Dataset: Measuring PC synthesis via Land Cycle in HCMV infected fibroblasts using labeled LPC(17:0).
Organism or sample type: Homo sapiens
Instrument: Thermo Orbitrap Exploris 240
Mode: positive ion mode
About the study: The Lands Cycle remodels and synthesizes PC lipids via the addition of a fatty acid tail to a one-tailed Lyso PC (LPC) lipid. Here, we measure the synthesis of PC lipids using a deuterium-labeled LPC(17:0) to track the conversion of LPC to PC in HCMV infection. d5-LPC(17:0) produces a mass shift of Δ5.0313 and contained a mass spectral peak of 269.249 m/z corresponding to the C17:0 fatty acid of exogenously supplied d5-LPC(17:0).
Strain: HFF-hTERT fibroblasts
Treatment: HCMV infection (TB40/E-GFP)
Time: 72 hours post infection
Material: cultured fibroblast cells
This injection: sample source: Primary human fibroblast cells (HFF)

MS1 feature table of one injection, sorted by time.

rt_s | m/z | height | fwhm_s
367 | 628.5506 | 9.8e5 | 7
367 | 425.3624 | 4.9e5 | 7
367 | 776.5793 | 3.4e5 | 8
367 | 969.7910 | 2.7e5 | 4
367 | 931.7176 | 2.7e5 | 4
367 | 490.4100 | 1.9e5 | 7
367 | 673.5274 | 9.0e4 | 7
367 | 760.5481 | 9.0e4 | 19
367 | 470.3686 | 6.8e4 | 7
368 | 719.5694 | 2.7e5 | 6
368 | 747.5164 | 2.1e5 | 6
368 | 400.1812 | 1.3e5 | 76
368 | 821.5166 | 1.2e5 | 5
368 | 813.5455 | 1.1e5 | 3
368 | 546.4880 | 9.9e4 | 16
368 | 781.4981 | 7.5e4 | 6
368 | 769.4982 | 5.1e5 | 6
368 | 764.5428 | 3.1e5 | 6
368 | 791.4801 | 2.2e5 | 6
368 | 381.3340 | 1.8e5 | 4
368 | 843.4982 | 1.8e5 | 7
368 | 561.4879 | 1.7e5 | 6
368 | 838.5427 | 1.5e5 | 5
368 | 812.5421 | 1.2e5 | 7
368 | 355.0698 | 1.1e5 | 6
368 | 427.1726 | 7.3e4 | 47
368 | 359.3519 | 6.8e4 | 4
369 | 371.1011 | 1.5e5 | 6
369 | 1027.8331 | 1.0e5 | 6
369 | 746.5688 | 8.2e4 | 38
369 | 514.9224 | 7.6e4 | 5
369 | 514.3869 | 7.4e4 | 11
370 | 887.6917 | 2.3e5 | 4
370 | 1054.1436 | 1.5e5 | 3
370 | 1053.8937 | 7.9e4 | 7
371 | 1227.7573 | 8.0e5 | 4
371 | 934.6388 | 2.6e5 | 6
371 | 1244.7838 | 2.3e5 | 4
371 | 774.5637 | 1.5e5 | 21
371 | 708.5614 | 1.1e5 | 6
